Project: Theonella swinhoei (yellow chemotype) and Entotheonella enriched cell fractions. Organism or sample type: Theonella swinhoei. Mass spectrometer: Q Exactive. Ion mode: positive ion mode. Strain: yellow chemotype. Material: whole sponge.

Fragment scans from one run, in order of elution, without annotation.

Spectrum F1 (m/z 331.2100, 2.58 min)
- MINOR (0-10%): 100.9880, 107.9662, 174.9910, 176.9875, 229.1034, 283.1464
- INTERMEDIATE (10-30%): 329.1538
- DOMINANT (30-100%): 98.9838, 329.1905, 331.2057

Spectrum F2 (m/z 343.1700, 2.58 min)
- MINOR (0-10%): 72.0445, 73.0468, 92.0564, 204.9557, 285.0064, 297.1648
- INTERMEDIATE (10-30%): 162.0746
- DOMINANT (30-100%): 90.9764, 91.0572, 343.1697

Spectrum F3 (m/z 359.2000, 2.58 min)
- MINOR (0-10%): 106.9499, 107.9661, 143.0670, 199.2244, 204.9554, 220.9321, 313.1942, 357.2220
- INTERMEDIATE (10-30%): 357.1844
- DOMINANT (30-100%): 359.2004

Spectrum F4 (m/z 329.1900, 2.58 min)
- MINOR (0-10%): 107.9663, 122.9237, 123.9401, 176.9879, 229.1029, 268.9756, 327.1739
- INTERMEDIATE (10-30%): 174.9909
- DOMINANT (30-100%): 98.9838, 329.1904

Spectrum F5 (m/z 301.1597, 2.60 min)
- MINOR (0-10%): 90.9765, 186.9101, 199.0554, 204.9202, 253.1377, 277.7426, 299.1776
- INTERMEDIATE (10-30%): 255.1538, 299.1449
- DOMINANT (30-100%): 301.1595

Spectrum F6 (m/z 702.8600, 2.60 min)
- MINOR (0-10%): 159.9661, 227.9527, 228.9545, 656.5948
- DOMINANT (30-100%): 90.9764, 158.9627, 226.9494

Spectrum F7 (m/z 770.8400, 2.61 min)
- MINOR (0-10%): 159.9658, 227.9532
- DOMINANT (30-100%): 90.9764, 158.9626, 226.9494

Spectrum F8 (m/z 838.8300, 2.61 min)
- MINOR (0-10%): 227.9532, 228.9530
- INTERMEDIATE (10-30%): 90.9764
- DOMINANT (30-100%): 158.9627, 226.9495

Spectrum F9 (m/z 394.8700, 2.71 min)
- MINOR (0-10%): 164.0281, 259.0867
- INTERMEDIATE (10-30%): 120.0025, 123.9401, 214.0043
- DOMINANT (30-100%): 122.9239, 149.0221, 150.0254, 191.0388, 393.2921

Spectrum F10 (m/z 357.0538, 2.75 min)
- MINOR (0-10%): 170.0758, 256.0012, 313.1972
- INTERMEDIATE (10-30%): 73.0468, 104.1064, 154.0822, 176.9908, 195.0011
- DOMINANT (30-100%): 91.0573, 190.0488

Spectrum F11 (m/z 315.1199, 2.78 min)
- MINOR (0-10%): 91.0573, 130.9763, 149.0991, 162.1111, 169.0708, 170.0623, 176.0336
- INTERMEDIATE (10-30%): 148.0955, 190.0491
- DOMINANT (30-100%): 168.0674

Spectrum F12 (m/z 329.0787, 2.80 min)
- MINOR (0-10%): 97.0281, 130.9762, 191.0516, 268.9764
- INTERMEDIATE (10-30%): 91.0571, 168.0673
- DOMINANT (30-100%): 98.9838, 162.1110, 176.0336, 190.0491

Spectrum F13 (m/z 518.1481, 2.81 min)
- MINOR (0-10%): 65.8879, 85.8868, 92.0438, 125.8479, 144.0456, 151.0992, 299.0580
- INTERMEDIATE (10-30%): 176.0335
- DOMINANT (30-100%): 168.0675, 190.0492

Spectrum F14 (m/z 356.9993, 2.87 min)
- MINOR (0-10%): 130.9764, 168.0673, 180.0065, 190.1054, 202.1056, 342.9946
- INTERMEDIATE (10-30%): 91.0572, 135.0139, 190.0492
- DOMINANT (30-100%): 179.0033

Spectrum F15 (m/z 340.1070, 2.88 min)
- MINOR (0-10%): 135.0139, 170.0626
- INTERMEDIATE (10-30%): 73.0471, 101.0593, 168.0676, 170.0465, 285.0076
- DOMINANT (30-100%): 91.0571, 162.1112, 179.0032

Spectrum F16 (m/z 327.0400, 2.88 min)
- MINOR (0-10%): 91.0573, 148.0955, 168.0672, 176.9879, 268.9749, 285.0065
- INTERMEDIATE (10-30%): 158.1163, 174.9907, 176.0336
- DOMINANT (30-100%): 98.9838

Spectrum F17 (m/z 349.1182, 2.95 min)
- MINOR (0-10%): 59.0494, 92.0435, 126.0208, 136.0606, 170.0625, 183.0594, 204.1214
- INTERMEDIATE (10-30%): 101.0593
- DOMINANT (30-100%): 168.0674, 182.0577

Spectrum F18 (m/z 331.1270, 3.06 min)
- MINOR (0-10%): 91.0571, 116.9942, 136.0604, 188.1265, 197.0761, 276.0109, 281.0103, 293.9756
- DOMINANT (30-100%): 98.9838, 196.0734

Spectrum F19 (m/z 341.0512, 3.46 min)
- MINOR (0-10%): 57.0709, 77.9578, 101.0593, 234.1615, 256.0138, 268.9745
- INTERMEDIATE (10-30%): 73.0469, 285.0076
- DOMINANT (30-100%): 91.0571

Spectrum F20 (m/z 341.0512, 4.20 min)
- MINOR (0-10%): 88.1082, 93.0364, 93.0538, 101.0595, 268.9769, 303.0162, 331.2890
- INTERMEDIATE (10-30%): 73.0467, 285.0079
- DOMINANT (30-100%): 91.0571

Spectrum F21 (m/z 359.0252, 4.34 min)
- MINOR (0-10%): 57.9528, 277.1808, 342.9935, 344.9730
- INTERMEDIATE (10-30%): 73.0469, 359.0249
- DOMINANT (30-100%): 91.0571

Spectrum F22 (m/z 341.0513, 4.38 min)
- MINOR (0-10%): 57.0701, 101.0592, 105.0722, 163.9125, 223.1159, 268.9755, 286.0083
- INTERMEDIATE (10-30%): 73.0468, 285.0067
- DOMINANT (30-100%): 91.0572

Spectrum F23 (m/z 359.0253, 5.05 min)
- MINOR (0-10%): 79.9645, 267.9890, 314.2015, 342.9922, 344.9738
- INTERMEDIATE (10-30%): 73.0469, 359.0240
- DOMINANT (30-100%): 91.0572

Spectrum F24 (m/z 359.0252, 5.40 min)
- MINOR (0-10%): 71.0952, 92.0440, 120.0782, 131.1553, 269.9130, 342.9943
- INTERMEDIATE (10-30%): 73.0467, 359.0244
- DOMINANT (30-100%): 91.0570

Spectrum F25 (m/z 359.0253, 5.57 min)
- MINOR (0-10%): 279.8215, 320.3000, 342.9921, 350.9264
- INTERMEDIATE (10-30%): 73.0468, 136.0602, 359.0238
- DOMINANT (30-100%): 91.0571

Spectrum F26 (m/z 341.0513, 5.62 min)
- MINOR (0-10%): 92.0566, 101.0591, 102.0620, 109.0669, 268.9763, 286.0086, 308.8774
- INTERMEDIATE (10-30%): 73.0469, 285.0075
- DOMINANT (30-100%): 91.0571

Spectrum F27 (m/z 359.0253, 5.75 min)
- MINOR (0-10%): 72.0240, 101.8824, 245.2226, 285.0068
- INTERMEDIATE (10-30%): 73.0469, 359.0258
- DOMINANT (30-100%): 91.0571

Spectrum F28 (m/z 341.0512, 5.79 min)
- MINOR (0-10%): 71.0857, 105.0729, 159.0994, 286.0063, 287.0081, 303.0179
- INTERMEDIATE (10-30%): 73.0468, 268.9764, 285.0065
- DOMINANT (30-100%): 91.0571

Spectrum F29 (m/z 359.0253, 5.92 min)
- MINOR (0-10%): 175.1180, 219.7633, 229.8073, 264.0590
- INTERMEDIATE (10-30%): 73.0467, 342.9947, 359.0245
- DOMINANT (30-100%): 91.0571

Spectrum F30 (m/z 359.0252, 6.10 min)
- MINOR (0-10%): 64.9870, 92.0564, 113.9551, 122.0878, 285.0071, 342.9908, 357.1796
- INTERMEDIATE (10-30%): 73.0470
- DOMINANT (30-100%): 91.0572, 359.0247

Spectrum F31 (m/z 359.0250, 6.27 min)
- MINOR (0-10%): 73.0469, 92.0563, 121.8451, 285.0061, 289.7792, 302.7462, 344.9707
- INTERMEDIATE (10-30%): 92.0437, 359.0255
- DOMINANT (30-100%): 91.0571

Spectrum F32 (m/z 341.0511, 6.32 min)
- MINOR (0-10%): 59.0493, 93.0365, 101.0589, 268.9758, 286.0067, 287.0059, 309.1198
- INTERMEDIATE (10-30%): 73.0469, 285.0073
- DOMINANT (30-100%): 91.0571

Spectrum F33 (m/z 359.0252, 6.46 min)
- MINOR (0-10%): 74.9593, 342.9955, 352.0943
- INTERMEDIATE (10-30%): 73.0469, 359.0251
- DOMINANT (30-100%): 91.0573

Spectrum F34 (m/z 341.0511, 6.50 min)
- MINOR (0-10%): 59.0494, 92.0562, 234.9361, 268.9763, 278.9119, 286.0057, 287.0027
- INTERMEDIATE (10-30%): 73.0468, 285.0059
- DOMINANT (30-100%): 91.0571

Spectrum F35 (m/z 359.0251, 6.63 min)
- MINOR (0-10%): 77.0038, 82.0554, 83.0361, 92.0560, 285.0076, 342.9940, 344.9726
- INTERMEDIATE (10-30%): 73.0467
- DOMINANT (30-100%): 91.0572, 359.0246

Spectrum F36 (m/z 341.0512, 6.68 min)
- MINOR (0-10%): 92.0435, 93.0362, 101.0588, 105.0724, 136.9772, 268.9754, 286.0077
- INTERMEDIATE (10-30%): 73.0469, 285.0072
- DOMINANT (30-100%): 91.0571

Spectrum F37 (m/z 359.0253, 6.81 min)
- MINOR (0-10%): 87.9783, 92.0569, 105.8498, 262.3307, 329.8369, 342.9967, 344.9731
- INTERMEDIATE (10-30%): 73.0468, 359.0239
- DOMINANT (30-100%): 91.0572

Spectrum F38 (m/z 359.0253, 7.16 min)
- MINOR (0-10%): 92.0365, 215.9811, 344.9741
- INTERMEDIATE (10-30%): 73.0468, 359.0229
- DOMINANT (30-100%): 91.0570

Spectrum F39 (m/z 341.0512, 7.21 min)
- MINOR (0-10%): 59.0496, 66.0475, 79.0187, 93.0362, 156.8211, 268.9756, 286.0071
- INTERMEDIATE (10-30%): 73.0470, 285.0065
- DOMINANT (30-100%): 91.0571

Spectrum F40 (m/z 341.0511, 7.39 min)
- MINOR (0-10%): 71.0856, 93.0362, 101.0592, 286.0074
- INTERMEDIATE (10-30%): 73.0469, 285.0074
- DOMINANT (30-100%): 91.0571

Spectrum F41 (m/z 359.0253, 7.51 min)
- MINOR (0-10%): 73.0467, 92.0378, 102.0580, 200.0587, 286.9142, 327.1704
- INTERMEDIATE (10-30%): 344.9739
- DOMINANT (30-100%): 91.0572, 359.0244

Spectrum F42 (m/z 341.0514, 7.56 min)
- MINOR (0-10%): 92.0437, 101.0593, 102.0627, 105.0724, 116.0998, 268.9764, 324.9839
- INTERMEDIATE (10-30%): 73.0469, 285.0077
- DOMINANT (30-100%): 91.0572

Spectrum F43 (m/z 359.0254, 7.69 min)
- MINOR (0-10%): 57.0701, 68.9781, 97.8880, 222.2782, 344.9702
- INTERMEDIATE (10-30%): 73.0470
- DOMINANT (30-100%): 91.0571, 359.0250

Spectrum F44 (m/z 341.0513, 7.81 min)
- MINOR (0-10%): 59.0493, 85.0648, 92.0441, 93.0539, 101.0595, 268.9758, 287.0054
- INTERMEDIATE (10-30%): 73.0467, 285.0067
- DOMINANT (30-100%): 91.0572

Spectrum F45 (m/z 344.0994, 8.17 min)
- MINOR (0-10%): 92.0434, 143.1237, 164.0551, 174.9923, 185.8098, 285.0071
- INTERMEDIATE (10-30%): 73.0471
- DOMINANT (30-100%): 91.0571, 98.9837, 136.0608

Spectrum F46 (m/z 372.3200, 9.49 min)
- MINOR (0-10%): 112.0463, 130.0570, 133.0844, 143.0690, 148.0677, 174.9902, 285.0063
- DOMINANT (30-100%): 111.0434, 129.0536, 147.0639

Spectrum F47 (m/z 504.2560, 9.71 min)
- MINOR (0-10%): 127.0313, 153.0895, 163.0737, 343.6855
- INTERMEDIATE (10-30%): 135.0790, 182.0880, 185.0965, 186.1044, 368.7046
- DOMINANT (30-100%): 181.0843

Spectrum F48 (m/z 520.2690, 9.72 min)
- MINOR (0-10%): 186.1041
- INTERMEDIATE (10-30%): 89.0595, 135.0791, 167.0539, 185.0965, 299.0582, 343.6843, 368.2095, 368.7098
- DOMINANT (30-100%): 181.0842

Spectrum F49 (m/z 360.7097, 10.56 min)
- MINOR (0-10%): 91.0570, 95.0854, 107.0849, 109.1002, 153.0894, 182.0878, 354.7268
- INTERMEDIATE (10-30%): 135.0791, 175.1175
- DOMINANT (30-100%): 181.0842

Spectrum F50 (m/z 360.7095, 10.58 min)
- MINOR (0-10%): 107.0848, 109.1004, 125.0951, 163.0737, 182.0879, 351.1974
- INTERMEDIATE (10-30%): 135.0793, 153.0898, 175.1172
- DOMINANT (30-100%): 181.0844

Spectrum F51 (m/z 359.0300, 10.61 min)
- MINOR (0-10%): 107.0846, 107.9659, 112.0860, 125.0946, 182.0877, 202.9504, 351.1996
- INTERMEDIATE (10-30%): 135.0790, 175.1165
- DOMINANT (30-100%): 181.0843

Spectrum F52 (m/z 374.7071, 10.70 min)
- MINOR (0-10%): 98.9837, 111.0433, 125.0950, 129.0536, 153.0891, 182.0875
- INTERMEDIATE (10-30%): 135.0794, 175.1172, 198.1108
- DOMINANT (30-100%): 181.0842

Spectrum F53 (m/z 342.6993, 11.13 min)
- MINOR (0-10%): 73.0469, 85.9487, 173.8299, 174.9904, 177.1672, 219.8592
- INTERMEDIATE (10-30%): 89.0596, 98.9837, 285.0068
- DOMINANT (30-100%): 91.0571

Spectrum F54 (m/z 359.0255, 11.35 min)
- MINOR (0-10%): 57.0701, 71.0858, 95.0851, 313.1951, 344.9736
- INTERMEDIATE (10-30%): 73.0468, 107.9661, 342.9936
- DOMINANT (30-100%): 91.0571, 359.0251

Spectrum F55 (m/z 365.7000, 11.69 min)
- MINOR (0-10%): 112.0858, 115.0743, 117.0902, 163.0738, 252.1756, 328.1889
- INTERMEDIATE (10-30%): 135.0790, 175.1171, 182.0874
- DOMINANT (30-100%): 181.0842

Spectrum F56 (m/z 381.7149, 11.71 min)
- MINOR (0-10%): 107.0850, 125.0951, 158.0912, 163.0738
- INTERMEDIATE (10-30%): 135.0793, 153.0896, 175.1174, 182.0876, 198.1105
- DOMINANT (30-100%): 181.0842

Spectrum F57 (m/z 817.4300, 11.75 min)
- INTERMEDIATE (10-30%): 401.1904, 694.3616, 725.3683
- DOMINANT (30-100%): 539.2810, 557.2905, 598.2943, 628.3040, 629.3110, 724.3696, 754.3964

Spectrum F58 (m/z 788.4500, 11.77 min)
- MINOR (0-10%): 135.0801, 485.2685, 521.2972
- INTERMEDIATE (10-30%): 175.1177, 503.2808, 520.3104, 718.3952, 762.4175, 763.4305
- DOMINANT (30-100%): 181.0842

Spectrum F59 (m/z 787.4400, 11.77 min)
- MINOR (0-10%): 503.2810
- INTERMEDIATE (10-30%): 175.1174, 485.2708, 534.3242, 535.3081, 718.3964, 732.4052, 748.4077, 762.4203
- DOMINANT (30-100%): 181.0841

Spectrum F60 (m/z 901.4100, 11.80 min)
- INTERMEDIATE (10-30%): 465.2431, 562.2582, 623.2837, 652.2866
- DOMINANT (30-100%): 561.2620, 579.2723, 580.2711, 622.2775, 776.3712, 777.3818

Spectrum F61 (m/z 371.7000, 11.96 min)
- MINOR (0-10%): 112.0468, 124.0859, 130.0572, 148.0664, 180.1007, 192.0999, 285.0088
- DOMINANT (30-100%): 111.0435, 129.0536, 147.0639

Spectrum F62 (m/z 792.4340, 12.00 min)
- INTERMEDIATE (10-30%): 732.4080, 761.4075
- DOMINANT (30-100%): 175.1175, 181.0843, 517.2951, 534.3163, 535.3077, 608.3218, 762.4200, 763.4228

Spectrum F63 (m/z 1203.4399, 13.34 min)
- INTERMEDIATE (10-30%): 669.1950, 731.3434
- DOMINANT (30-100%): 393.1757, 399.1984, 417.2092, 571.2609, 589.2720, 590.2776, 617.2667, 697.1893

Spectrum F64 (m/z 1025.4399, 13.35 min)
- DOMINANT (30-100%): 403.1927, 557.2429, 575.2555, 576.2629, 603.2511, 655.1799, 657.1779, 683.1738, 685.1770, 717.3309

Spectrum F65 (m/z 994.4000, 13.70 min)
- DOMINANT (30-100%): 399.1997, 403.1941, 417.2098, 571.2617, 575.2568, 589.2718, 590.2761, 603.2507, 617.2655, 731.3444

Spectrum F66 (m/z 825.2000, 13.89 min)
- MINOR (0-10%): 247.0293, 338.0634
- INTERMEDIATE (10-30%): 265.0405, 271.0754, 311.0820, 355.0703, 403.1172, 469.1008
- DOMINANT (30-100%): 223.0302, 337.0610

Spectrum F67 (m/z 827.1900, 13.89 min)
- MINOR (0-10%): 205.0200, 247.0293, 265.0408, 287.0706
- INTERMEDIATE (10-30%): 338.0635, 355.0689, 403.1165, 469.1005
- DOMINANT (30-100%): 223.0304, 337.0609

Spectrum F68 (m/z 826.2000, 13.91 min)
- MINOR (0-10%): 155.0302, 265.0396, 311.0812
- INTERMEDIATE (10-30%): 287.0715, 338.0654, 355.0697, 403.1174, 469.1045
- DOMINANT (30-100%): 223.0305, 337.0607

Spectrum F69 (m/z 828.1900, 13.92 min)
- MINOR (0-10%): 287.0705, 311.0818
- INTERMEDIATE (10-30%): 92.0449, 265.0393, 338.0653, 355.0705, 403.1176, 469.1017
- DOMINANT (30-100%): 223.0300, 337.0606

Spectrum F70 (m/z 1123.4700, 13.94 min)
- DOMINANT (30-100%): 403.1933, 417.2076, 557.2418, 575.2570, 576.2602, 589.2717, 603.2526, 617.2646, 655.1810, 685.1774

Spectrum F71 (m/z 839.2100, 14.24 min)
- MINOR (0-10%): 87.0437, 247.0306, 311.0801, 338.0648
- INTERMEDIATE (10-30%): 265.0407, 285.0914, 355.0708, 417.1319
- DOMINANT (30-100%): 223.0301, 337.0609

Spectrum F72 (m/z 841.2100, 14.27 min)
- MINOR (0-10%): 87.0439, 265.0408, 599.1619
- INTERMEDIATE (10-30%): 285.0916, 311.0822, 338.0643, 355.0716, 417.1334
- DOMINANT (30-100%): 223.0303, 337.0609

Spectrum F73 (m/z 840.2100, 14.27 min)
- MINOR (0-10%): 87.0439, 265.0412, 311.0822, 599.1639
- INTERMEDIATE (10-30%): 285.0917, 338.0645, 355.0707, 417.1332
- DOMINANT (30-100%): 223.0305, 337.0609

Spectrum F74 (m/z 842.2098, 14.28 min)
- MINOR (0-10%): 87.0437, 599.1631
- INTERMEDIATE (10-30%): 265.0407, 285.0926, 311.0816, 338.0651, 355.0707, 417.1328
- DOMINANT (30-100%): 223.0302, 337.0607

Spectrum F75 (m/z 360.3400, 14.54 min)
- MINOR (0-10%): 200.8366, 299.3093
- INTERMEDIATE (10-30%): 107.9661, 298.3077
- DOMINANT (30-100%): 360.3442

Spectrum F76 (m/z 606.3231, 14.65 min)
- MINOR (0-10%): 95.0853, 107.0852, 125.0950, 153.0894, 163.0732, 199.1136
- INTERMEDIATE (10-30%): 135.0793, 182.0883, 198.1106
- DOMINANT (30-100%): 181.0843

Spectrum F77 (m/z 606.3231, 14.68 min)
- MINOR (0-10%): 83.0851, 107.0853, 125.0949, 153.0896, 163.0736, 199.1145
- INTERMEDIATE (10-30%): 135.0796, 182.0879, 198.1105
- DOMINANT (30-100%): 181.0842

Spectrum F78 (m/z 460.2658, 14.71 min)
- MINOR (0-10%): 55.0070, 57.0702, 69.0335, 107.0850, 400.1849
- INTERMEDIATE (10-30%): 120.0882
- DOMINANT (30-100%): 119.0848, 135.0792

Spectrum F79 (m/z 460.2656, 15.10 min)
- MINOR (0-10%): 69.0335, 92.0378, 107.0852, 129.0535, 136.0832, 240.1035, 314.3539
- INTERMEDIATE (10-30%): 120.0880, 135.0794
- DOMINANT (30-100%): 119.0847

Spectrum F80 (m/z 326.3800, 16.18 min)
- MINOR (0-10%): 116.0773, 116.9944, 117.0900, 161.1087, 268.9755, 282.8913
- INTERMEDIATE (10-30%): 115.0743, 174.9907
- DOMINANT (30-100%): 98.9837

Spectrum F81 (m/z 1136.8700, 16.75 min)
- MINOR (0-10%): 183.8208, 240.9712, 307.2547, 441.9872, 565.7313, 647.2127, 868.2990
- INTERMEDIATE (10-30%): 95.0853, 310.2778
- DOMINANT (30-100%): 309.2760

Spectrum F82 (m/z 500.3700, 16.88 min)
- DOMINANT (30-100%): 150.8370, 176.0820, 250.0539, 271.7520, 274.0233, 498.4178

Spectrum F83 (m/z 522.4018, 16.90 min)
- MINOR (0-10%): 116.9747, 204.7639, 290.0197, 316.1184, 333.3879, 493.4668, 520.3883
- INTERMEDIATE (10-30%): 92.0374, 522.3995
- DOMINANT (30-100%): 112.0498

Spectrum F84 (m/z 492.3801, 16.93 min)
- MINOR (0-10%): 71.0860, 82.9887, 97.1056, 307.1050, 349.1858, 364.1701, 401.6570, 441.4887
- INTERMEDIATE (10-30%): 363.1684
- DOMINANT (30-100%): 492.3792

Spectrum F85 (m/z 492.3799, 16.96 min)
- MINOR (0-10%): 50.0243, 62.9868, 138.1054, 139.0613, 242.0209, 260.9153, 375.0660, 407.0675
- DOMINANT (30-100%): 492.3791

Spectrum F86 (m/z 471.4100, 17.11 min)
- MINOR (0-10%): 168.8272, 189.9565, 291.7812, 314.8899, 453.3785
- DOMINANT (30-100%): 471.4098

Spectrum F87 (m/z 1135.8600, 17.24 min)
- MINOR (0-10%): 93.0701, 109.1007, 323.3446, 424.7668, 944.9718
- INTERMEDIATE (10-30%): 92.0444, 95.0852, 307.2598, 310.2793
- DOMINANT (30-100%): 309.2759

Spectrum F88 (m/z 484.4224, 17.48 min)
- MINOR (0-10%): 59.0050, 197.8515, 233.7752, 240.1643, 258.7893, 268.8152, 359.0204, 451.7530
- INTERMEDIATE (10-30%): 74.0715
- DOMINANT (30-100%): 484.4213

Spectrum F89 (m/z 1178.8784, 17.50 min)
- MINOR (0-10%): 83.0853, 92.0368, 109.1006, 308.2621, 855.0131, 855.5026
- INTERMEDIATE (10-30%): 95.0852, 307.2609, 310.2784
- DOMINANT (30-100%): 309.2755

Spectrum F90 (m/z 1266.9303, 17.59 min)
- MINOR (0-10%): 278.0521, 454.2249, 519.1095, 541.1497, 658.6357
- INTERMEDIATE (10-30%): 92.0453, 95.0851, 307.2581, 310.2787
- DOMINANT (30-100%): 309.2755

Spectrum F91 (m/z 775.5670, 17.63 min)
- MINOR (0-10%): 147.1836, 177.8814, 189.9180, 355.8202, 363.0366, 587.8068, 591.7980, 683.3080
- INTERMEDIATE (10-30%): 310.2792
- DOMINANT (30-100%): 309.2757

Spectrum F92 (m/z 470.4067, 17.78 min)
- INTERMEDIATE (10-30%): 58.0654, 60.0560, 69.0699, 74.0599, 97.1011, 99.1104
- DOMINANT (30-100%): 470.4039

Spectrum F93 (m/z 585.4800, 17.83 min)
- MINOR (0-10%): 174.1223, 239.2663, 269.9346, 566.4628
- DOMINANT (30-100%): 585.4772

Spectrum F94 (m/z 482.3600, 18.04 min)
- MINOR (0-10%): 229.2056, 304.1754
- INTERMEDIATE (10-30%): 228.2022
- DOMINANT (30-100%): 227.1983

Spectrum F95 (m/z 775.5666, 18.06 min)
- MINOR (0-10%): 133.0853, 383.2495, 525.8435
- INTERMEDIATE (10-30%): 310.2787
- DOMINANT (30-100%): 309.2748

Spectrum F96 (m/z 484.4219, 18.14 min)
- MINOR (0-10%): 55.8972, 63.0554, 183.2191, 200.7984, 238.9184, 347.3728
- INTERMEDIATE (10-30%): 74.0714
- DOMINANT (30-100%): 484.4214

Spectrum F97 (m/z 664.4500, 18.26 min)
- MINOR (0-10%): 275.7125, 307.2596, 404.4104, 440.2030, 552.3282
- INTERMEDIATE (10-30%): 309.2757, 439.1987
- DOMINANT (30-100%): 495.2617, 496.2646, 551.3212

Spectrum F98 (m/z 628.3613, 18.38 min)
- MINOR (0-10%): 262.0115, 285.0077, 299.0593, 303.6773, 357.3533, 425.6507, 613.6440
- INTERMEDIATE (10-30%): 91.0572, 120.0883
- DOMINANT (30-100%): 119.0848

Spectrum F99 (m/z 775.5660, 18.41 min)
- MINOR (0-10%): 117.8401, 131.0243, 133.0839, 225.0406, 259.1039, 355.0659
- INTERMEDIATE (10-30%): 285.0062, 310.2777
- DOMINANT (30-100%): 309.2756

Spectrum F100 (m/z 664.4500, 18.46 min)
- MINOR (0-10%): 307.2575, 440.2035, 532.3334
- INTERMEDIATE (10-30%): 439.1996, 497.2646, 552.3207
- DOMINANT (30-100%): 309.2746, 495.2613, 496.2624, 551.3215

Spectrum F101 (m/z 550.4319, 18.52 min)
- MINOR (0-10%): 116.8724, 262.9283
- INTERMEDIATE (10-30%): 550.4326
- DOMINANT (30-100%): 140.0806

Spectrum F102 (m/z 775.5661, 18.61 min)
- MINOR (0-10%): 133.0850, 207.9974, 225.0405, 425.2933, 598.4232
- INTERMEDIATE (10-30%): 285.0060, 299.0601, 310.2793, 359.0243
- DOMINANT (30-100%): 309.2768

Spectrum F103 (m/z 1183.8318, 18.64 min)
- MINOR (0-10%): 167.0516, 262.3222, 501.6549, 671.1172
- INTERMEDIATE (10-30%): 309.2751, 310.2790
- DOMINANT (30-100%): 1183.8270

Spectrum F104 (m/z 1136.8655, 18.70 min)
- MINOR (0-10%): 81.0695, 83.0855, 95.0850, 311.2849, 314.7841, 755.1572, 776.5672
- INTERMEDIATE (10-30%): 92.0371, 310.2784
- DOMINANT (30-100%): 309.2758

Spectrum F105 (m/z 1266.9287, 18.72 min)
- MINOR (0-10%): 141.0038, 166.9681, 310.2800, 555.2241, 600.4507, 812.0060, 926.9154
- INTERMEDIATE (10-30%): 95.0852, 307.2595
- DOMINANT (30-100%): 309.2759

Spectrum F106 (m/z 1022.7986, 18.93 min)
- MINOR (0-10%): 75.0106, 83.0851, 125.9765, 341.3259, 896.2490
- INTERMEDIATE (10-30%): 284.2645, 310.2784
- DOMINANT (30-100%): 283.2605, 309.2752

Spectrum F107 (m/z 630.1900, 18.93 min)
- INTERMEDIATE (10-30%): 73.0470, 167.0539, 223.0616, 286.0079, 300.0601, 355.0659
- DOMINANT (30-100%): 91.0571, 225.0397, 285.0069, 299.0584

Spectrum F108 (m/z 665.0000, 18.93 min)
- MINOR (0-10%): 307.2585, 497.2688, 551.3220, 552.3307
- INTERMEDIATE (10-30%): 309.2761, 383.1360, 440.2030
- DOMINANT (30-100%): 439.2005, 495.2599, 496.2651

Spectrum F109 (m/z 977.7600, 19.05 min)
- MINOR (0-10%): 284.2634, 307.2596, 399.2256
- INTERMEDIATE (10-30%): 81.0697, 92.0376
- DOMINANT (30-100%): 283.2606, 309.2757

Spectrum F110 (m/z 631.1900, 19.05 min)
- MINOR (0-10%): 225.0408
- INTERMEDIATE (10-30%): 73.0469, 92.0451, 223.0614, 286.0068, 300.0583, 301.0550
- DOMINANT (30-100%): 91.0571, 285.0057, 299.0585

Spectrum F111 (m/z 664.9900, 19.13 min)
- MINOR (0-10%): 92.0449, 552.3231
- INTERMEDIATE (10-30%): 309.2772, 383.1365, 440.2027, 497.2684, 551.3212
- DOMINANT (30-100%): 439.1984, 495.2604, 496.2641

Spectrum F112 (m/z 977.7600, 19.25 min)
- MINOR (0-10%): 81.0698, 92.0372, 95.0852, 109.1007, 307.2597, 310.2769, 891.5804
- INTERMEDIATE (10-30%): 284.2629
- DOMINANT (30-100%): 283.2603, 309.2750

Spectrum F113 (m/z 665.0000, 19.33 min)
- MINOR (0-10%): 95.0856, 307.2599, 497.2671, 551.3262
- INTERMEDIATE (10-30%): 309.2760, 383.1349, 440.2025
- DOMINANT (30-100%): 439.1993, 495.2613, 496.2655

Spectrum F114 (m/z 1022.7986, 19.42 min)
- MINOR (0-10%): 81.0698, 84.0266, 185.8526, 765.8183, 883.4873, 908.5679
- INTERMEDIATE (10-30%): 284.2632, 310.2782
- DOMINANT (30-100%): 283.2608, 309.2754

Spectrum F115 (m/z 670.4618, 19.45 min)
- MINOR (0-10%): 72.9138, 78.0662, 133.0636, 158.8442, 177.1262, 545.4387, 648.3752
- INTERMEDIATE (10-30%): 92.0442, 120.0879
- DOMINANT (30-100%): 119.0846

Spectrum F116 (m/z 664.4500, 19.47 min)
- MINOR (0-10%): 307.2595, 310.2802, 383.1373, 497.2670
- INTERMEDIATE (10-30%): 309.2754, 439.1982, 552.3262
- DOMINANT (30-100%): 495.2614, 496.2642, 551.3241

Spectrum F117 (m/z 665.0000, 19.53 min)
- MINOR (0-10%): 95.0849, 307.2604, 551.3217
- INTERMEDIATE (10-30%): 383.1354, 440.2038, 497.2676
- DOMINANT (30-100%): 309.2758, 439.1996, 495.2614, 496.2646

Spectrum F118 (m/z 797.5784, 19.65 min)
- MINOR (0-10%): 133.0849, 156.1097, 332.6847, 433.1412, 480.3343, 520.1479, 541.7239
- INTERMEDIATE (10-30%): 310.2788
- DOMINANT (30-100%): 309.2747
